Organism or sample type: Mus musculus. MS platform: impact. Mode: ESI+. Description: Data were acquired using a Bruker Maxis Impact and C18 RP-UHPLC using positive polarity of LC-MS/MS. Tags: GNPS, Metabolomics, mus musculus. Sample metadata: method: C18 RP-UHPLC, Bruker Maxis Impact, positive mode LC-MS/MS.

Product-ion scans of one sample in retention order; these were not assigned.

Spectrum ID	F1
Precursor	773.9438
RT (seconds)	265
mz, Relative intensity
126.0184, 2
208.0633, 3
227.1432, 4
319.2373, 5
337.2513, 24
338.2548, 6
462.2661, 100
463.2717, 28
464.2662, 8
465.2687, 2
480.2781, 22
481.2798, 7
498.2873, 9
499.2907, 4
516.2995, 5
554.2429, 5
555.2447, 2

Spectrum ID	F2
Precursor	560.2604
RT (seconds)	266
mz, Relative intensity
337.2509, 6
504.2115, 4
506.2296, 13
522.2300, 4
524.2408, 16
525.2443, 6
554.2478, 9
555.2457, 4
557.2443, 12
558.2352, 13
558.2962, 4
560.2620, 100

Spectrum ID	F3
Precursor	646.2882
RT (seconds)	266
mz, Relative intensity
554.2452, 100
555.2490, 30
556.2446, 8
557.2451, 3
558.2388, 4
572.2570, 10
573.2620, 3

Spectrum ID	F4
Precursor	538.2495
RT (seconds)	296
mz, Relative intensity
250.1745, 6
465.2572, 6
486.2595, 6
502.2273, 8
503.2332, 5
520.2391, 17
521.2563, 7
538.2505, 100

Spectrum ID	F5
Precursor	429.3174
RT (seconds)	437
mz, Relative intensity
339.2157, 6
355.2097, 10
357.2296, 15
371.1827, 10
373.2291, 14
374.2376, 5
429.3185, 100

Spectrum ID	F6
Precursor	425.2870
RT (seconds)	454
mz, Relative intensity
205.0364, 4
239.0422, 3
313.2060, 5
313.2666, 4
331.2097, 4
337.2016, 8
339.2225, 8
355.2147, 12
357.2288, 5
365.1976, 6
422.3553, 3
423.3100, 6
425.2865, 100

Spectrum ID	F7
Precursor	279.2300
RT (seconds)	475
mz, Relative intensity
109.0664, 4
124.0508, 10
125.0562, 3
137.0580, 6
279.2322, 100

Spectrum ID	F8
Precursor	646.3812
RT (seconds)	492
mz, Relative intensity
161.0588, 24
162.0622, 3
175.1110, 9
177.0895, 5
205.0849, 5
217.1214, 100
218.1246, 16
255.1370, 2
261.1478, 57
262.1513, 9
269.1532, 3
325.2155, 100
326.2189, 24
327.2234, 3
367.2260, 5
391.2260, 3

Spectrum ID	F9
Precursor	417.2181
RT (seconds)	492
mz, Relative intensity
98.9763, 6
116.9870, 4
134.9988, 3
171.1376, 4
175.1124, 5
325.2153, 100
326.2179, 21
327.2222, 4
381.1686, 2
397.2030, 2
399.1843, 2
415.4181, 3

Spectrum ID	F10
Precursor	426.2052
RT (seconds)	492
mz, Relative intensity
159.0829, 2
175.1136, 3
269.1497, 2
325.2154, 100
326.2204, 23
327.2244, 4
338.0974, 18
339.0943, 6
340.0966, 6
342.0356, 3
342.0917, 3
395.1645, 2
398.1002, 2
400.0913, 3

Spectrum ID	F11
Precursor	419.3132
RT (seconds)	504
mz, Relative intensity
295.1875, 3
313.2084, 10
331.2162, 14
419.3135, 100

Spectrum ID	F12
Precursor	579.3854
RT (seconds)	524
mz, Relative intensity
311.2939, 1
576.3829, 1
576.4465, 2
577.3707, 2
577.4421, 4
577.4819, 3
579.3866, 100

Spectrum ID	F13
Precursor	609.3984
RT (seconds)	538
mz, Relative intensity
283.2647, 5
606.4012, 6
607.4126, 13
609.3979, 100

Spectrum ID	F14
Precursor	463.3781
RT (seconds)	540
mz, Relative intensity
173.0086, 19
174.9871, 20
183.0480, 14
189.0012, 16
270.3190, 13
349.3267, 12
359.2109, 25
377.2216, 13
461.3625, 99
463.3757, 100

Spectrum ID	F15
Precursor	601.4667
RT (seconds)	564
mz, Relative intensity
135.1162, 2
463.3719, 2
601.4654, 100

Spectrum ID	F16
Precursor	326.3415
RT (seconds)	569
mz, Relative intensity
88.0753, 10
115.9641, 4
116.1061, 4
210.8827, 6
220.8661, 7
228.8900, 4
233.9003, 11
235.8962, 8
240.8721, 4
243.8815, 5
251.9091, 4
256.8871, 5
261.8945, 9
326.3425, 100

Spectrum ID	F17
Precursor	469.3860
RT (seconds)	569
mz, Relative intensity
242.2827, 8
270.3166, 6
466.5328, 100
467.5388, 55
469.3865, 99

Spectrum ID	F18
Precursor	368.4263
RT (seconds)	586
mz, Relative intensity
97.1013, 7
109.1001, 6
111.0818, 6
114.0930, 6
135.1183, 6
149.1291, 8
153.1250, 5
349.3476, 5
366.3717, 12
368.4243, 100

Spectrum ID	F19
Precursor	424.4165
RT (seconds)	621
mz, Relative intensity
115.9635, 5
158.1538, 91
159.1597, 10
165.1624, 4
172.1681, 20
182.1926, 4
186.1872, 17
200.1994, 41
201.2043, 9
214.2150, 13
228.2325, 26
229.2359, 5
242.2481, 100
243.2501, 18
257.2691, 4
422.3966, 6
424.4173, 90
